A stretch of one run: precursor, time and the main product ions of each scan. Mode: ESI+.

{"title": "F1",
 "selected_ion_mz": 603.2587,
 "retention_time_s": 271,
 "mzs": [167.1454, 201.1291, 219.1035, 245.1412, 251.1270, 261.1056, 261.1657, 287.0738, 291.1477, 307.1547, 315.1841, 337.0951, 347.1602, 357.0826, 363.1717, 364.1677, 365.0720, 365.1359, 366.1397, 367.1393, 415.1883, 601.2519],
 "intensities": [4, 5, 4, 6, 4, 28, 4, 4, 8, 4, 4, 9, 5, 4, 4, 7, 6, 100, 14, 5, 4, 6]}

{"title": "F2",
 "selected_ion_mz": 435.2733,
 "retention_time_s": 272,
 "mzs": [80.0264, 103.0873, 105.0321, 129.0484, 166.0708, 177.0865, 186.0569, 193.0923, 227.1336, 229.1374, 233.0823, 234.0821, 245.1410, 258.1943, 273.1524, 341.0898, 359.1494, 389.2272, 415.2491, 433.2224, 433.2588, 435.2736],
 "intensities": [3, 6, 4, 4, 3, 4, 4, 4, 7, 3, 7, 3, 7, 3, 4, 3, 4, 4, 6, 13, 31, 100]}

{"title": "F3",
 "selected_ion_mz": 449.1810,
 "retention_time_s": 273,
 "mzs": [97.0968, 129.0541, 149.0576, 189.1011, 229.0214, 229.0640, 241.1322, 245.1343, 255.1602, 259.0930, 261.1119, 262.1147, 293.1708, 295.1242, 333.0907, 429.2543, 430.2364, 431.2887, 447.1868, 447.2348, 447.2834, 449.1795],
 "intensities": [4, 5, 8, 6, 6, 11, 6, 6, 4, 4, 12, 6, 6, 5, 5, 11, 5, 5, 13, 19, 9, 100]}

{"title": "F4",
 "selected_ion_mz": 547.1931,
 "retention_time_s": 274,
 "mzs": [165.0929, 227.1326, 233.0801, 257.0513, 261.1106, 307.1838, 335.1874, 337.0028, 337.1051, 338.0480, 338.1061, 339.1066, 365.1806, 417.2196, 433.1163, 498.2378, 545.2221, 545.2716],
 "intensities": [3, 3, 15, 3, 8, 3, 4, 6, 100, 4, 21, 7, 3, 3, 3, 3, 6, 4]}

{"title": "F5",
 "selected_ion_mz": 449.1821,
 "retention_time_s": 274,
 "mzs": [105.0343, 149.0235, 149.0616, 150.0644, 193.0522, 193.0826, 203.1268, 227.0985, 227.1287, 237.0766, 241.1414, 245.1435, 259.1521, 281.0970, 327.1404, 341.1006, 411.2384, 429.2544, 430.2768, 447.2052, 447.2508, 449.1835],
 "intensities": [15, 55, 100, 14, 11, 42, 11, 10, 28, 33, 17, 21, 15, 9, 10, 24, 22, 39, 8, 15, 19, 90]}

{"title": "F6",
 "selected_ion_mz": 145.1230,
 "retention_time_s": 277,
 "mzs": [89.0482, 89.0608, 97.9870, 101.0546, 103.0796, 119.0047, 122.0227, 145.1260],
 "intensities": [28, 43, 16, 15, 37, 13, 23, 100]}

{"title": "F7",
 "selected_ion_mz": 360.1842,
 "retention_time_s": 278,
 "mzs": [102.0429, 113.0930, 129.0556, 153.1244, 163.0742, 164.0759, 164.0921, 179.0606, 184.1434, 195.0977, 207.1080, 209.0561, 227.1513, 231.1364, 243.0628, 250.2044, 295.1880, 299.1457, 325.1997, 326.2091, 343.1425, 358.2757],
 "intensities": [5, 10, 7, 6, 100, 8, 8, 6, 5, 7, 9, 9, 5, 6, 5, 6, 7, 5, 5, 6, 5, 6]}

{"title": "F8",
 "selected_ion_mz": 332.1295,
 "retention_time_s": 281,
 "mzs": [105.0340, 106.0409, 121.0293, 122.0333, 149.0601, 150.0635, 165.0122, 165.0545, 166.0572, 189.1166, 279.2148, 297.2418, 313.1947],
 "intensities": [6, 3, 4, 3, 99, 12, 3, 100, 11, 5, 4, 4, 5]}

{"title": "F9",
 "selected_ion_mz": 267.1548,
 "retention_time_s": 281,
 "mzs": [101.0526, 111.1150, 119.0482, 129.0739, 136.0959, 176.1155, 190.1272, 206.1350, 213.0520, 215.0182, 233.0151, 249.1317, 250.1624, 251.2100, 265.1467, 265.1801, 267.1568],
 "intensities": [20, 10, 7, 16, 9, 10, 10, 9, 8, 7, 6, 13, 8, 11, 20, 8, 100]}

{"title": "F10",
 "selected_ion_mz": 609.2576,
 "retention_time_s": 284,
 "mzs": [109.0625, 209.1219, 225.1174, 227.1451, 261.1076, 290.1039, 295.0727, 337.0667, 337.0943, 339.1064, 365.0723, 365.1297, 367.2235, 392.2566, 403.2589, 489.2117, 549.2101, 549.3031, 565.2422, 591.3416, 607.2896, 607.3503],
 "intensities": [28, 28, 35, 71, 43, 34, 39, 36, 100, 28, 33, 100, 29, 28, 28, 90, 87, 37, 32, 29, 33, 58]}

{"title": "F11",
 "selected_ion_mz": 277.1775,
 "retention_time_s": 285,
 "mzs": [137.1184, 176.0884, 187.1530, 189.0531, 193.1350, 204.0896, 205.1251, 217.0648, 217.0817, 221.0809, 223.1273, 233.1334, 237.1945, 259.2169, 261.2091, 275.1592, 275.2554, 275.2859],
 "intensities": [80, 69, 69, 86, 93, 55, 86, 56, 75, 73, 69, 100, 46, 27, 82, 51, 51, 94]}

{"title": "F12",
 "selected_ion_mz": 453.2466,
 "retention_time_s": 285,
 "mzs": [133.0718, 135.0810, 163.1043, 172.1245, 189.1296, 209.1149, 215.1698, 227.1335, 233.0848, 235.1705, 249.1248, 265.1493, 281.1785, 309.1750, 311.1848, 311.2827, 364.1324, 391.2213, 450.2670, 451.1808, 451.2578, 453.2446],
 "intensities": [7, 5, 5, 6, 4, 5, 5, 5, 7, 4, 5, 5, 5, 8, 6, 5, 5, 4, 5, 9, 17, 100]}

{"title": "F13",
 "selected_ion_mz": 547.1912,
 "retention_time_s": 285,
 "mzs": [199.0990, 203.0674, 213.1109, 227.1336, 233.0806, 234.0867, 245.1332, 337.1018, 338.0604, 338.1068, 339.1065, 341.1956, 355.2160, 359.2064, 373.2328, 387.2226, 388.2080, 511.2738, 529.3016, 530.2995, 545.2302, 545.3307],
 "intensities": [5, 4, 8, 7, 15, 4, 8, 100, 5, 15, 4, 6, 5, 8, 9, 7, 6, 7, 9, 5, 4, 6]}

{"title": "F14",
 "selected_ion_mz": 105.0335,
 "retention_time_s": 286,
 "mzs": [105.0348, 105.0718],
 "intensities": [100, 18]}

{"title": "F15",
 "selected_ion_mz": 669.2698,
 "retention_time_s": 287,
 "mzs": [167.0852, 169.1009, 209.1216, 227.1414, 245.0380, 287.1664, 337.1062, 353.1006, 369.1723, 405.2196, 429.1906, 467.2346, 489.2030, 490.2237, 549.2250, 550.1478, 550.2452, 609.2571, 610.2427, 667.2593, 667.3145, 669.2703],
 "intensities": [3, 6, 3, 9, 2, 6, 8, 3, 2, 3, 4, 2, 7, 2, 7, 3, 4, 21, 3, 3, 4, 100]}

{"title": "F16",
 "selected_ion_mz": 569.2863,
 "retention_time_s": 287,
 "mzs": [126.1034, 197.0783, 214.1147, 224.1836, 245.1397, 261.0919, 267.1524, 279.1384, 281.1493, 289.1850, 337.0768, 365.0931, 366.2425, 367.1414, 373.1300, 387.1991, 389.1849, 531.3081, 566.2884, 566.3848, 567.2938, 567.3273],
 "intensities": [33, 36, 43, 32, 67, 56, 40, 33, 35, 48, 36, 39, 35, 33, 58, 32, 33, 44, 66, 71, 79, 100]}

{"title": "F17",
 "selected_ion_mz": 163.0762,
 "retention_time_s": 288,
 "mzs": [105.0313, 106.0414, 145.1095, 163.0730],
 "intensities": [32, 6, 6, 100]}

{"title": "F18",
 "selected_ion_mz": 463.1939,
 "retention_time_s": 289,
 "mzs": [141.0917, 165.0272, 173.1167, 189.1182, 207.1033, 220.0742, 233.0637, 243.0431, 243.0884, 245.1163, 245.1401, 256.1750, 269.1272, 284.2032, 305.1769, 347.1129, 432.2900, 443.2690, 444.3682, 445.2722, 461.2480, 463.1947],
 "intensities": [2, 4, 3, 3, 4, 3, 3, 4, 6, 3, 2, 2, 5, 3, 2, 6, 2, 3, 2, 5, 8, 100]}

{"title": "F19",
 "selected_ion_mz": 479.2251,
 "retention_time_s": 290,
 "mzs": [105.0327, 233.0784, 234.0788, 235.0888, 269.1373, 270.1290, 283.1620, 461.3207, 477.2310, 477.3179],
 "intensities": [4, 100, 12, 5, 16, 5, 3, 4, 4, 4]}

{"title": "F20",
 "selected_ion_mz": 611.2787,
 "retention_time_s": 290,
 "mzs": [269.1436, 365.1363, 365.2056, 366.1405, 609.2537, 611.2820],
 "intensities": [4, 100, 4, 22, 11, 3]}

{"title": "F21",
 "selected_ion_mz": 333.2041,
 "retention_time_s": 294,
 "mzs": [95.0876, 97.0960, 99.1102, 121.0610, 121.1048, 141.0770, 141.1310, 149.0597, 157.1189, 165.0524, 167.1421, 173.1190, 177.1264, 203.1418, 223.0793, 233.2111, 261.2137, 267.1580, 279.2309, 280.2261, 285.0779, 298.2370],
 "intensities": [19, 15, 15, 16, 13, 17, 15, 100, 15, 16, 17, 36, 15, 15, 18, 14, 27, 16, 85, 17, 20, 22]}

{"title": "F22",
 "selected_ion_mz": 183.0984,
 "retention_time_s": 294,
 "mzs": [95.0898, 99.0381, 125.0638, 139.0693, 140.0896, 158.9614, 160.9980, 165.0570, 165.0882, 183.0986],
 "intensities": [11, 7, 8, 8, 7, 6, 14, 11, 15, 100]}

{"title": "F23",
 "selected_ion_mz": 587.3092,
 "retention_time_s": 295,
 "mzs": [163.0729, 189.1096, 227.1084, 245.1366, 261.1073, 262.1122, 269.1534, 273.1538, 281.1594, 337.1143, 338.1024, 349.2001, 351.1990, 383.1995, 399.2066, 401.2177, 414.2231, 569.3098, 570.3015, 584.2267, 585.2867, 585.3516],
 "intensities": [27, 27, 24, 44, 31, 22, 35, 23, 22, 63, 38, 22, 35, 32, 76, 44, 28, 100, 27, 31, 25, 26]}

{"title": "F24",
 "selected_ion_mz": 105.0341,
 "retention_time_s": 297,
 "mzs": [104.1086, 105.0333, 105.0739],
 "intensities": [13, 100, 21]}

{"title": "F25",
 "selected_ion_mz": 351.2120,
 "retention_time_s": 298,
 "mzs": [83.0536, 99.0824, 125.1030, 127.0788, 155.8215, 179.1070, 197.0809, 215.0585, 247.1167, 257.0564, 266.1522, 267.1253, 279.0280, 289.2264, 291.1167, 291.1777, 293.1632, 309.1781, 334.1333, 349.2012, 349.2387, 351.2087],
 "intensities": [8, 7, 5, 12, 9, 7, 7, 8, 7, 7, 5, 6, 5, 6, 7, 11, 7, 6, 9, 41, 18, 100]}

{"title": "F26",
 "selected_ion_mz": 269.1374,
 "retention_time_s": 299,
 "mzs": [81.0707, 111.1090, 112.0871, 119.0499, 123.0051, 153.0870, 167.0699, 205.1386, 205.1659, 205.8712, 223.2144, 227.1706, 230.2207, 251.1637, 251.1952, 252.1637, 253.1842, 265.7369, 267.1621, 269.1401],
 "intensities": [8, 10, 10, 4, 10, 8, 6, 5, 6, 8, 6, 6, 9, 11, 9, 6, 12, 4, 7, 100]}

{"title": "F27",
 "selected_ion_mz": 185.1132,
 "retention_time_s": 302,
 "mzs": [85.1019, 107.0491, 133.1095, 163.1164, 169.0449, 181.1361, 185.1138],
 "intensities": [9, 3, 7, 6, 8, 5, 100]}

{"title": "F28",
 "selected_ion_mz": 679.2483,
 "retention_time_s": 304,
 "mzs": [217.0508, 233.0832, 239.1185, 335.1902, 335.2256, 337.0335, 337.1062, 338.1067, 351.2122, 365.1354, 366.1404, 367.1479, 677.3704],
 "intensities": [3, 3, 3, 7, 7, 3, 57, 12, 4, 100, 20, 8, 3]}

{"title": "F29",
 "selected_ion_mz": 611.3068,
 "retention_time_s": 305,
 "mzs": [173.1149, 211.1750, 291.1310, 304.1235, 330.1739, 337.1139, 365.1393, 366.1506, 369.0905, 370.1009, 423.2039, 435.2559, 451.2389, 529.2784, 592.3883, 593.2632, 595.2988, 608.3096, 609.2130, 609.2926, 609.3485, 611.3146],
 "intensities": [10, 13, 9, 9, 9, 10, 27, 11, 10, 15, 13, 13, 9, 9, 9, 9, 10, 11, 9, 15, 13, 100]}

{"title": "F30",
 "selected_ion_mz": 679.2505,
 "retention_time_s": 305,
 "mzs": [217.0433, 335.2171, 337.1053, 337.2354, 338.1104, 365.1365, 366.1342, 369.0951, 677.3323],
 "intensities": [4, 10, 63, 4, 13, 100, 20, 7, 4]}

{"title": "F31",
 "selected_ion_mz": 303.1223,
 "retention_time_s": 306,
 "mzs": [105.0738, 139.1142, 183.1198, 207.1322, 225.1821, 235.0758, 241.0738, 241.1569, 245.0600, 245.1101, 249.2218, 251.1115, 253.1711, 259.2165, 265.1704, 265.2151, 283.1812, 285.2067, 287.2166, 291.0022, 301.1261, 303.1193],
 "intensities": [8, 9, 6, 10, 4, 7, 9, 6, 7, 2, 11, 10, 4, 10, 6, 10, 7, 6, 7, 5, 6, 100]}

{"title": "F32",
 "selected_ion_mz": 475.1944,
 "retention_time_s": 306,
 "mzs": [105.0292, 117.0918, 149.0653, 150.0698, 163.0748, 168.1055, 193.0797, 221.1120, 223.0941, 233.0790, 237.0681, 241.1809, 257.0220, 261.1003, 265.1091, 267.1559, 295.1369, 341.0959, 361.1264, 473.2095, 473.3123, 475.1904],
 "intensities": [29, 62, 73, 91, 83, 22, 100, 31, 22, 39, 39, 22, 24, 61, 42, 33, 23, 81, 33, 30, 37, 70]}

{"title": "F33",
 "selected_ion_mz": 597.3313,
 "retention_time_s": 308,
 "mzs": [97.1043, 127.1107, 165.1299, 177.1259, 206.0360, 211.0754, 211.0980, 227.1257, 233.0798, 283.1312, 283.1551, 337.1024, 388.2313, 389.1710, 409.2268, 410.2183, 437.2195, 594.3460, 595.2146, 595.2526, 595.3439, 597.3240],
 "intensities": [2, 2, 2, 2, 2, 2, 7, 3, 2, 2, 2, 3, 2, 2, 14, 4, 4, 3, 2, 3, 18, 100]}

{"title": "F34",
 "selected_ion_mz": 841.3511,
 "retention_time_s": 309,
 "mzs": [129.0733, 195.1108, 279.1791, 311.1266, 321.1816, 339.1590, 339.1860, 340.2017, 399.2210, 421.1984, 431.2261, 481.2178, 501.2501, 541.1996, 601.2643, 661.2789, 721.2225, 721.3017, 722.2974, 781.3168, 782.3280, 841.3452],
 "intensities": [5, 3, 6, 10, 3, 4, 4, 3, 3, 6, 4, 5, 3, 3, 6, 4, 3, 7, 5, 17, 7, 100]}

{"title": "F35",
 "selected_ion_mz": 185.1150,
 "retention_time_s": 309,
 "mzs": [85.0988, 87.0403, 99.0481, 144.1375, 181.9396, 185.1142],
 "intensities": [22, 14, 10, 12, 8, 100]}

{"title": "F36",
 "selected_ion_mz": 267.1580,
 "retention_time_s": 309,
 "mzs": [95.0808, 107.0544, 110.1055, 122.0248, 151.0760, 165.0944, 209.0658, 209.1871, 213.1119, 231.2396, 233.1520, 239.1543, 247.2311, 249.1490, 249.1819, 251.2039, 255.0733, 267.1545],
 "intensities": [7, 15, 7, 3, 8, 12, 5, 9, 9, 2, 9, 11, 11, 8, 8, 11, 9, 100]}

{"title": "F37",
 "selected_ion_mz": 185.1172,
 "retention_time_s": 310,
 "mzs": [85.1020, 96.0827, 161.9691, 167.0820],
 "intensities": [100, 12, 74, 23]}

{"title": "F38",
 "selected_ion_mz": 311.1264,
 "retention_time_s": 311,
 "mzs": [99.0430, 139.1008, 143.0095, 149.0593, 151.1106, 153.0706, 157.1155, 163.1150, 199.0736, 217.0697, 239.1563, 258.1446, 267.1344, 277.2143, 286.9244, 291.1995, 293.2137, 295.1592, 295.1954, 295.2370, 309.2178, 311.1302],
 "intensities": [9, 11, 13, 9, 12, 11, 10, 11, 12, 11, 11, 10, 11, 23, 10, 22, 18, 14, 10, 16, 27, 100]}

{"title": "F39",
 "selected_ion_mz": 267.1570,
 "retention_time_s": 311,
 "mzs": [125.1057, 138.0885, 165.0993, 168.1025, 183.1224, 187.0744, 191.0818, 205.0160, 205.1863, 206.1960, 215.1534, 215.1808, 221.1539, 223.1415, 249.1289, 249.1501, 250.1590, 251.1757, 251.2044, 252.0110, 252.1812, 267.1533],
 "intensities": [13, 12, 15, 12, 13, 11, 18, 18, 9, 9, 13, 12, 9, 24, 13, 16, 9, 10, 34, 9, 10, 100]}

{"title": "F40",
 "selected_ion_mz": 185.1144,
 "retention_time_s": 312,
 "mzs": [81.0647, 106.0328, 111.0755, 185.1166],
 "intensities": [12, 8, 9, 100]}

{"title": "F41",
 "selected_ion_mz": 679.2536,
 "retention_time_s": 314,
 "mzs": [335.2242, 337.1059, 338.0995, 365.1364, 365.2010, 366.1431, 367.1363],
 "intensities": [7, 38, 10, 100, 6, 16, 6]}

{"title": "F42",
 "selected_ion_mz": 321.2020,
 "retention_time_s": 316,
 "mzs": [107.0532, 126.1004, 151.0770, 153.0556, 161.0604, 175.0745, 176.0528, 176.0771, 176.9699, 179.1063, 189.0972, 234.1902, 259.1591, 266.1478, 277.1770, 279.0599, 279.1625, 286.1528, 301.2020, 319.1896, 319.2201, 321.2033],
 "intensities": [6, 8, 6, 8, 6, 6, 6, 7, 8, 7, 7, 6, 8, 7, 7, 7, 7, 6, 8, 12, 6, 100]}

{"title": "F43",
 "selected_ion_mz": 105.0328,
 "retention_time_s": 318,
 "mzs": [97.8995, 105.0347],
 "intensities": [3, 100]}

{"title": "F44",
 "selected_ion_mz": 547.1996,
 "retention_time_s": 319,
 "mzs": [175.0768, 233.0516, 233.0794, 234.0821, 236.1018, 243.0970, 245.1487, 262.1124, 265.1374, 306.1307, 335.2164, 336.2331, 337.0075, 337.0551, 337.1039, 337.2390, 338.1089, 339.1053, 340.1132, 378.2210, 545.2902, 545.3417],
 "intensities": [6, 4, 21, 8, 3, 6, 6, 4, 5, 4, 16, 6, 3, 12, 100, 7, 13, 4, 3, 3, 8, 14]}

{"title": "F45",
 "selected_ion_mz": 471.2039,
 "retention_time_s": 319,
 "mzs": [113.1048, 149.0630, 163.0621, 167.0766, 184.0937, 209.1300, 233.0782, 237.1994, 243.0976, 248.1532, 253.1904, 261.1076, 262.1165, 263.2083, 266.1207, 281.1820, 293.2022, 294.2249, 309.2071, 311.2086, 337.1270, 467.2600],
 "intensities": [7, 6, 7, 10, 9, 7, 21, 7, 10, 7, 7, 100, 13, 7, 7, 7, 14, 9, 6, 7, 6, 6]}

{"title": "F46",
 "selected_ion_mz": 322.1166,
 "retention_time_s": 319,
 "mzs": [84.9616, 105.0335, 135.0524, 153.0572, 165.0862, 167.0751, 176.0857, 179.0730, 179.1014, 242.9762, 261.1150, 265.2061, 265.2613, 276.1812, 277.1481, 279.1705, 281.0288, 285.1675, 294.1992, 302.2235, 304.1836, 320.2142],
 "intensities": [88, 68, 96, 46, 84, 80, 66, 79, 100, 49, 51, 62, 62, 70, 50, 57, 63, 59, 58, 55, 88, 50]}

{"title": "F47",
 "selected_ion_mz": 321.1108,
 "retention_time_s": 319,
 "mzs": [118.0753, 133.0830, 159.0455, 179.1106, 184.1171, 238.0859, 261.0831, 289.0989, 289.1660, 301.2106, 304.2398, 305.2465, 313.3184, 319.1326, 319.1837, 319.3037],
 "intensities": [51, 35, 23, 30, 35, 37, 30, 27, 52, 35, 29, 25, 22, 24, 30, 100]}

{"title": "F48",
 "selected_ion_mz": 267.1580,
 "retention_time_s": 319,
 "mzs": [79.0537, 97.0632, 97.0947, 135.0801, 140.0804, 151.1145, 161.1319, 165.1035, 167.0984, 171.1246, 172.0863, 185.1174, 193.0733, 223.1804, 249.1589, 250.1503, 267.1557],
 "intensities": [10, 9, 8, 12, 8, 9, 11, 11, 14, 10, 12, 14, 10, 4, 5, 13, 100]}

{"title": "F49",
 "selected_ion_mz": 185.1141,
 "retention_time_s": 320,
 "mzs": [136.1633, 138.1404, 160.9505, 166.0950, 167.0612, 185.1145],
 "intensities": [6, 26, 9, 10, 5, 100]}

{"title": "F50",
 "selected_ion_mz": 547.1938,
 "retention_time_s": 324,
 "mzs": [95.0809, 133.0279, 162.1344, 166.1171, 189.0347, 203.0878, 204.1155, 214.1181, 220.1049, 233.0421, 233.0879, 245.1245, 275.2043, 313.2091, 334.0884, 337.1060, 338.1022, 386.2238, 403.2497, 405.1662, 418.2016, 545.3333],
 "intensities": [9, 8, 8, 9, 8, 8, 10, 8, 8, 12, 16, 8, 17, 8, 8, 100, 16, 9, 13, 8, 9, 10]}

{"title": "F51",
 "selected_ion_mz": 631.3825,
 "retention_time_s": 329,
 "mzs": [107.0848, 133.0954, 149.0075, 149.0599, 150.0630, 245.2314, 253.2595, 263.2415, 281.2474, 282.2541, 297.2469, 299.2166, 299.2619, 300.2639, 315.1241, 315.2605, 316.0998, 317.2652, 319.1867, 337.1049, 338.1185, 629.4005],
 "intensities": [3, 5, 4, 100, 21, 5, 3, 9, 25, 6, 12, 4, 31, 3, 18, 5, 3, 6, 3, 20, 4, 3]}

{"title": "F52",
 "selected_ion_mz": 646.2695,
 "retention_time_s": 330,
 "mzs": [149.0614, 150.0645, 315.1232, 316.1265, 331.1884, 332.1435, 333.1677, 333.1991, 335.2094, 336.9945, 337.1027, 338.1060],
 "intensities": [24, 4, 22, 6, 5, 8, 7, 6, 5, 4, 100, 7]}

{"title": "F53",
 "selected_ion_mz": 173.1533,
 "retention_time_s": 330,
 "mzs": [90.0603, 103.0766, 113.1032, 121.0748, 137.0913, 155.1026, 173.1560],
 "intensities": [14, 21, 17, 9, 13, 15, 100]}

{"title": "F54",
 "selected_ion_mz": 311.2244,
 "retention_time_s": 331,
 "mzs": [89.0234, 95.0833, 111.0796, 121.1095, 124.0832, 125.0827, 149.0520, 167.1065, 193.0830, 209.1199, 259.1825, 275.1431, 275.2051, 277.1998, 282.2528, 291.1761, 292.1599, 293.2058, 294.2019, 295.2287, 309.1218, 311.2264],
 "intensities": [17, 15, 22, 17, 15, 19, 32, 15, 16, 21, 25, 15, 22, 16, 15, 22, 17, 100, 20, 62, 21, 54]}

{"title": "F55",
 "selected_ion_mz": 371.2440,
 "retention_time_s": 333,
 "mzs": [93.0702, 111.1121, 149.0383, 150.0723, 189.1063, 190.0900, 191.0240, 199.1311, 207.1828, 227.0670, 227.1276, 229.1410, 243.0791, 258.1573, 277.2220, 315.1954, 334.2963, 337.1292, 339.2575, 352.2458, 355.2401, 369.2538],
 "intensities": [45, 38, 43, 35, 57, 57, 52, 35, 100, 68, 53, 38, 60, 35, 43, 53, 49, 38, 47, 50, 36, 62]}

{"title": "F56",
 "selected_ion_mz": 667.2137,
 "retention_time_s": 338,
 "mzs": [179.0767, 196.0958, 335.2263, 337.0543, 337.1057, 337.2360, 338.1154, 338.1875, 339.2404, 350.1824, 353.0743, 353.0993, 353.1588, 353.1852, 357.1518, 371.2096, 433.2711, 437.1513, 479.2566, 511.1675, 665.3134, 665.3614],
 "intensities": [6, 4, 4, 10, 100, 21, 10, 4, 5, 5, 8, 10, 7, 6, 5, 5, 4, 4, 4, 5, 5, 9]}

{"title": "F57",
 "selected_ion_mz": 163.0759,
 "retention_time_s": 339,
 "mzs": [101.0940, 105.0345, 107.0686, 163.0791],
 "intensities": [21, 77, 15, 100]}

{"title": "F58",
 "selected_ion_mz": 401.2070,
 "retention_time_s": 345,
 "mzs": [91.0590, 109.1025, 120.0899, 127.0761, 137.0507, 163.0772, 187.1205, 230.2120, 259.1018, 261.1124, 279.2297, 283.1655, 287.2014, 325.2107, 345.1190, 347.2202, 367.2756, 385.2628, 399.0710, 399.1804, 399.3103, 401.2061],
 "intensities": [9, 11, 9, 7, 7, 11, 7, 7, 7, 7, 11, 7, 7, 8, 20, 9, 8, 7, 11, 7, 10, 100]}

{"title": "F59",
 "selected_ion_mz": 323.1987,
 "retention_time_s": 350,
 "mzs": [105.0281, 130.9649, 136.9996, 138.0041, 155.0082, 156.0170, 163.1104, 171.1223, 193.0654, 211.0697, 249.1009, 249.1298, 267.1303, 268.1471, 269.1375, 283.2847, 287.2440, 304.2202, 305.1928, 305.2176, 321.2298, 323.1944],
 "intensities": [6, 5, 76, 7, 5, 5, 6, 6, 24, 54, 6, 11, 41, 14, 7, 5, 6, 5, 7, 5, 7, 100]}

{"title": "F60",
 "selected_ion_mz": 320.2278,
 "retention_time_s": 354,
 "mzs": [95.0468, 97.0957, 106.0399, 149.0640, 180.1090, 183.1129, 207.1373, 233.1925, 241.1597, 248.1525, 255.2410, 261.2163, 279.1484, 286.2228, 295.0774, 298.8306, 301.0859, 301.2166, 301.7134, 303.1803],
 "intensities": [17, 26, 27, 14, 18, 18, 17, 16, 22, 12, 14, 22, 20, 18, 26, 8, 14, 100, 14, 14]}

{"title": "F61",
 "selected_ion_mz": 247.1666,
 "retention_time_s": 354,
 "mzs": [107.0666, 124.0743, 124.0925, 135.0159, 137.0517, 173.0753, 193.1172, 205.0993, 206.1311, 215.0145, 217.1237, 228.8152, 244.1114],
 "intensities": [38, 29, 100, 41, 30, 60, 41, 36, 24, 37, 25, 14, 19]}

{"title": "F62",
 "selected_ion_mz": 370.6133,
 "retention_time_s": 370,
 "mzs": [97.1002, 105.0320, 109.0956, 149.0913, 157.1249, 163.0145, 163.0754, 164.0814, 182.9599, 217.1247, 235.2026, 239.2316, 262.2244, 295.2344, 309.0638, 311.0551, 335.1820, 335.2933, 337.0205, 351.2551, 355.3226, 368.1347],
 "intensities": [5, 71, 6, 5, 5, 6, 100, 18, 6, 5, 5, 5, 5, 6, 5, 8, 6, 5, 5, 8, 6, 9]}

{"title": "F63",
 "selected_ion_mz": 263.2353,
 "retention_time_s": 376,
 "mzs": [85.0690, 95.0747, 103.0723, 123.1055, 133.1640, 147.0797, 152.1473, 155.1030, 175.1476, 177.1707, 188.1250, 202.1927, 219.2135, 240.1334, 245.2249, 246.2167, 247.1733, 257.0941, 259.1176, 261.0995, 261.1384],
 "intensities": [27, 22, 5, 21, 9, 27, 15, 25, 19, 23, 24, 20, 23, 18, 100, 21, 19, 4, 12, 35, 23]}

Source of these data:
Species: Homo sapiens
Instrument: maXis
Clinical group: deceased
Extract: 80% methanol
Treatment: decomposition of donor body outdoors
Material: skin swab
Method: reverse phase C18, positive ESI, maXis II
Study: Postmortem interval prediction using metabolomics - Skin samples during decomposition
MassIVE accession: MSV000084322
